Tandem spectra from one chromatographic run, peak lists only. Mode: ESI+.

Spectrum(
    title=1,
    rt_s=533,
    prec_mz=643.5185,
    peaks=[
    (262.238,71),
    (263.241,14),
    (280.250,27),
    (281.253,5),
    (500.479,98),
    (501.483,38),
    (502.491,11),
    (518.491,100),
    (519.494,39),
    (520.500,10)
]
)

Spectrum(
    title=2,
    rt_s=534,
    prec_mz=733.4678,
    peaks=[
    (184.052,58),
    (285.192,32),
    (321.304,52),
    (352.314,11),
    (369.193,22),
    (428.368,17),
    (429.218,24),
    (549.485,22),
    (679.464,12),
    (733.469,100)
]
)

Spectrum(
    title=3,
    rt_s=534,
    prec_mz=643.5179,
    peaks=[
    (262.238,71),
    (263.241,14),
    (280.250,25),
    (281.254,5),
    (500.479,100),
    (501.483,40),
    (502.487,7),
    (518.490,99),
    (519.494,38),
    (520.497,8)
]
)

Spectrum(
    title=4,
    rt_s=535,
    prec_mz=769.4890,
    peaks=[
    (184.052,100),
    (185.056,7),
    (493.275,4),
    (517.274,5),
    (625.521,6),
    (626.523,3),
    (769.490,32)
]
)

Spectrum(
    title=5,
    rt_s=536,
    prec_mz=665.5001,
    peaks=[
    (129.975,16),
    (147.988,85),
    (538.516,19),
    (539.518,8),
    (540.473,79),
    (541.476,33),
    (558.484,94),
    (559.487,38),
    (560.491,8),
    (665.499,100)
]
)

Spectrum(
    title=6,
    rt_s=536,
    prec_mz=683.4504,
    peaks=[
    (84.995,5),
    (169.973,6),
    (339.244,4),
    (369.194,19),
    (429.219,13),
    (430.221,6),
    (623.431,6),
    (680.579,11),
    (681.583,6),
    (683.450,100)
]
)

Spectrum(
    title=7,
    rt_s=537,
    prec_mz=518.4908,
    peaks=[
    (95.053,9),
    (133.073,8),
    (262.238,26),
    (280.249,37),
    (281.253,13),
    (334.302,9),
    (500.479,100),
    (501.483,47),
    (502.487,10),
    (518.490,48)
]
)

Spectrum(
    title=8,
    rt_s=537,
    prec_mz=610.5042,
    peaks=[
    (84.994,11),
    (95.053,9),
    (109.071,6),
    (151.123,9),
    (165.140,6),
    (175.127,7),
    (193.138,11),
    (295.177,34),
    (296.180,5),
    (610.505,100)
]
)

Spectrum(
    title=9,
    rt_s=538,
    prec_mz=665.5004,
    peaks=[
    (129.975,18),
    (147.988,90),
    (538.517,17),
    (539.522,7),
    (540.472,91),
    (541.476,37),
    (558.483,100),
    (559.487,36),
    (560.491,8),
    (665.499,100)
]
)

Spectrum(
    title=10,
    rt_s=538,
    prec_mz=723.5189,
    peaks=[
    (184.053,7),
    (262.239,2),
    (500.480,6),
    (501.482,2),
    (518.491,5),
    (585.519,3),
    (661.519,4),
    (720.476,16),
    (721.476,6),
    (723.519,100)
]
)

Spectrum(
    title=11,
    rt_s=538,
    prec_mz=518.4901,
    peaks=[
    (97.069,8),
    (119.056,7),
    (262.238,21),
    (280.250,63),
    (281.251,9),
    (334.300,6),
    (500.478,100),
    (501.481,35),
    (502.487,7),
    (518.490,39)
]
)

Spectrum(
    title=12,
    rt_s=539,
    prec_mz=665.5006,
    peaks=[
    (129.975,17),
    (147.988,89),
    (538.517,21),
    (539.518,8),
    (540.473,96),
    (541.477,36),
    (558.485,96),
    (559.489,37),
    (560.492,8),
    (665.500,100)
]
)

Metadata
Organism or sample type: Sarcophyton glaucum
Acquired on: maXis
Study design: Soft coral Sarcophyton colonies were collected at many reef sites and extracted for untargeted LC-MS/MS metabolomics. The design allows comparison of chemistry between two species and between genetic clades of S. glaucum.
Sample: extract: dichloromethane-methanol (1:1); method: C18 reverse phase, ESI positive, maXis; genotype: clade F; latitude and longitude as deposited: 7.54 N, 134.47 E; material: soft coral tissue, dried
Study: Sarcophyton coral samples from Palau
